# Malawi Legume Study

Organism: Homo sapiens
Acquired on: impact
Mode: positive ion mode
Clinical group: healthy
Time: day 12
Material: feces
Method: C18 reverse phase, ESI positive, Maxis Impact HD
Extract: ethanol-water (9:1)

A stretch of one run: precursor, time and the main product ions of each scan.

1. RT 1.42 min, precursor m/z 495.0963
163.024 5
188.114 5
196.008 5
206.009 8
209.010 11
210.020 5
225.022 7
227.018 9
242.072 8
244.979 6
245.035 23
245.996 5
267.025 6
276.944 8
299.068 7
314.963 5
338.105 6
346.998 8
358.981 6
361.009 9
361.058 100
362.063 22
365.087 6
371.120 6
384.063 6
425.509 6
435.161 6
490.179 5

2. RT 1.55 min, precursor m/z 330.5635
105.032 22
116.048 6
126.055 7
135.996 6
148.032 6
149.060 100
150.056 6
155.034 8
161.070 6
162.055 35
163.062 8
165.049 7
188.002 5
205.159 7
208.037 9
218.016 6
223.991 9
238.041 14
256.049 23
264.016 13
269.995 7
270.028 9
272.070 6
282.026 28
301.037 6
305.034 7
305.985 7
315.128 5

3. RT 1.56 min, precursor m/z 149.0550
81.000 25
84.046 33
91.056 25
92.048 32
105.033 100
106.036 26
132.005 33
134.035 54
137.019 35

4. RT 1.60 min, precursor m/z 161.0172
91.054 52
113.967 67
116.042 91
144.042 73
151.025 73
153.005 100

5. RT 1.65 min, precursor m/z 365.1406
122.028 6
131.995 5
141.004 7
151.101 5
169.053 7
176.039 6
187.086 6
187.110 7
201.022 6
215.089 8
223.111 8
225.162 7
231.109 10
233.078 6
240.019 5
247.058 5
253.024 7
254.104 8
256.024 5
256.987 5
257.105 6
275.149 6
295.097 9
297.002 6
313.941 9
336.174 7
363.213 6
365.136 100

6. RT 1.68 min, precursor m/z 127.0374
84.959 38
102.956 7
102.973 7
104.008 9
108.047 12
109.030 9
109.106 6
116.966 6
127.038 100

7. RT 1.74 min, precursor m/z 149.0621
85.029 4
88.022 6
97.995 6
105.034 25
106.044 5
118.004 6
122.019 6
130.005 4
132.031 5
132.097 3
149.060 100

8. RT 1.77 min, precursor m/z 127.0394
81.042 4
84.958 21
102.971 8
108.040 5
120.980 4
127.039 100

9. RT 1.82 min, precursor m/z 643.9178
203.950 66
206.009 59
215.135 61
233.082 68
261.116 59
264.957 51
286.017 100
312.902 66
378.929 56
386.838 66
389.933 73
411.349 66
418.826 63
445.026 56
460.493 71
466.895 68
467.885 51
495.067 71
499.600 61
504.992 68
506.744 61
509.990 78
515.286 63
521.584 81
525.035 66
562.584 54
635.883 56
641.005 93

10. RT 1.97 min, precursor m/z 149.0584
99.004 2
105.035 12
106.037 2
108.989 2
122.018 2
124.021 2
130.008 2
135.044 2
149.061 100

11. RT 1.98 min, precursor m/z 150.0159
80.994 27
88.077 33
95.053 31
105.034 100
112.915 45
122.018 56
127.106 30
127.897 18
132.006 28
146.995 36
150.019 99

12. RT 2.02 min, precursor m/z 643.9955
141.062 77
149.062 87
211.921 62
214.111 64
274.995 100
283.094 56
290.341 72
306.920 62
309.076 51
311.059 67
312.198 64
322.918 67
380.934 69
387.057 62
435.092 64
437.273 59
439.968 67
467.140 64
475.873 87
524.155 97
533.255 79
543.067 82
552.729 54
563.077 62
564.583 79
572.086 54
586.984 69
641.141 82

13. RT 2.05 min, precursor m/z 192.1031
81.072 3
86.095 7
97.029 6
107.053 7
128.009 4
131.069 6
140.982 5
146.052 8
146.978 5
151.072 5
151.094 4
158.853 7
161.069 6
168.976 5
173.012 5
174.098 5
175.077 4
189.044 5
190.048 5
192.104 100

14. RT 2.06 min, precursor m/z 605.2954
86.096 7
174.022 17
187.101 10
191.049 22
201.118 8
215.054 7
228.080 8
241.097 8
254.304 9
292.108 17
337.097 8
361.936 9
388.000 8
391.175 7
392.932 8
405.924 7
458.177 7
474.204 9
479.989 8
488.433 7
492.209 10
499.978 9
506.161 7
522.495 8
522.563 9
524.763 7
544.542 7
605.295 100

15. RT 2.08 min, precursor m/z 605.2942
75.054 6
119.082 5
120.002 5
153.067 8
177.053 6
191.048 11
200.045 5
201.129 11
242.997 5
296.182 6
303.170 5
319.138 5
322.043 5
322.150 8
329.999 6
341.177 7
345.154 5
347.851 9
388.181 6
468.830 6
487.250 5
492.206 10
508.190 8
518.918 7
586.896 12
587.282 10
601.713 5
605.299 100

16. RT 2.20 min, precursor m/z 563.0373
108.043 3
156.013 6
271.033 10
273.027 4
293.014 100
293.104 2
293.198 3
294.017 11
295.012 7
308.037 2
310.945 2
311.021 11
363.006 6
380.855 2
403.090 2
455.147 2

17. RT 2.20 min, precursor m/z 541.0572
80.050 3
156.012 39
157.008 3
271.033 100
272.037 17
273.028 7
380.080 2
517.963 2

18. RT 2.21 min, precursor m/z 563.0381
156.011 4
178.068 3
207.142 2
225.058 2
248.977 4
271.029 6
285.062 3
293.014 100
293.126 2
293.215 3
294.016 17
295.015 12
302.684 3
309.947 3
311.028 5
313.013 2
344.998 2
362.968 3
390.010 3
426.041 2
442.987 2
459.105 2
481.141 3
482.397 2
490.262 2
494.007 2
529.211 3
561.271 2

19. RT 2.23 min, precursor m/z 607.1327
84.074 5
124.079 5
197.021 6
245.143 5
247.088 4
269.928 6
292.120 5
293.012 5
294.023 8
310.127 6
337.066 11
337.107 100
338.106 43
339.106 15
343.148 5
345.059 8
346.998 5
352.127 4
363.009 5
371.136 6
389.961 5
396.218 6
455.091 5
467.935 5
488.106 5
523.671 5
525.907 5
563.338 7

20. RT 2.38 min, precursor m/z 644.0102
152.989 9
181.101 14
189.013 8
215.029 8
249.988 9
259.028 10
272.106 9
273.090 8
332.316 9
335.083 8
337.100 8
337.203 7
343.083 8
372.097 9
387.164 8
393.905 7
397.875 8
403.491 9
407.049 8
416.066 7
419.965 10
437.042 12
459.190 9
464.053 11
496.084 10
508.023 8
642.186 8
644.010 100

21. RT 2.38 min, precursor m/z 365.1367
82.947 6
86.098 9
118.000 8
131.956 6
146.053 5
188.070 6
195.058 6
195.080 6
200.077 6
201.138 8
220.069 7
220.092 7
226.037 8
231.012 5
239.125 6
244.969 5
250.092 13
253.041 8
255.169 5
281.114 5
286.161 9
290.952 6
308.890 7
315.043 6
339.108 9
359.116 6
363.175 9
365.139 100

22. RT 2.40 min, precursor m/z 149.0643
97.008 15
105.035 100
116.031 17
121.037 10
132.000 13

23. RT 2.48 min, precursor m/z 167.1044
74.924 5
82.027 7
84.960 100
102.973 16
105.034 8
109.001 4
120.085 7
120.974 7
124.087 4
125.093 8
125.987 16
126.985 6
140.993 6
143.998 44
151.009 10
162.008 37
167.104 69

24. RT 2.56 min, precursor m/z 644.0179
156.921 7
167.078 8
215.017 7
228.967 10
247.057 7
257.079 7
260.037 8
270.960 8
271.137 7
281.072 13
313.151 10
329.161 8
337.107 14
339.099 11
445.524 8
454.436 7
458.499 8
466.797 8
486.085 8
494.146 14
496.995 8
514.155 8
537.545 9
560.026 7
574.299 7
608.257 12
641.141 9
644.011 100

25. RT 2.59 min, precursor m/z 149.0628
95.078 6
105.036 15
107.072 5
130.006 5
130.083 6
137.025 8
149.061 100

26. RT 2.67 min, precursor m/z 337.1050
84.076 1
86.098 1
120.047 1
128.069 3
159.065 1
181.042 1
188.071 1
198.880 1
205.101 11
206.107 1
207.099 1
216.077 1
223.027 1
228.277 1
233.150 1
285.097 1
290.958 1
293.262 1
294.913 1
295.069 1
301.166 1
310.140 1
317.155 2
318.161 1
319.157 1
322.121 1
335.183 1
337.104 100

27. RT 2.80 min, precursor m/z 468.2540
105.032 9
129.071 6
132.000 6
145.029 23
147.042 30
149.064 10
150.063 6
155.078 6
177.055 31
180.117 6
191.026 6
204.103 20
234.111 11
235.108 9
251.143 6
251.979 6
274.190 8
281.014 7
292.099 6
292.196 25
299.087 8
304.170 6
322.211 22
387.146 6
413.687 6
426.219 6
460.264 9
468.252 100

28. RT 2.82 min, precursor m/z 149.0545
99.003 92
105.031 84
109.075 72
117.055 100
121.092 96
130.099 88
132.000 96
146.032 76

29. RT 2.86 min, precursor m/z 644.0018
103.049 7
154.936 7
219.961 10
245.088 8
246.066 8
255.005 8
269.015 9
277.078 12
279.095 7
296.052 7
305.934 7
335.014 8
351.109 8
370.978 7
402.880 9
409.092 8
415.712 9
428.051 10
458.204 10
465.871 6
470.925 11
490.065 8
505.085 8
577.957 11
581.480 7
581.903 7
641.012 8
644.007 100

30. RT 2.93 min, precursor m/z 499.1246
132.101 5
141.000 5
163.040 100
164.043 29
165.039 5
169.061 5
177.031 5
228.971 5
254.201 5
264.904 5
265.044 7
276.075 5
299.074 6
304.193 5
305.154 6
319.082 25
322.210 8
335.070 7
339.997 5
393.926 6
394.972 6
407.041 6
413.804 6
452.045 5
458.089 5
480.127 6
495.122 5
499.118 99
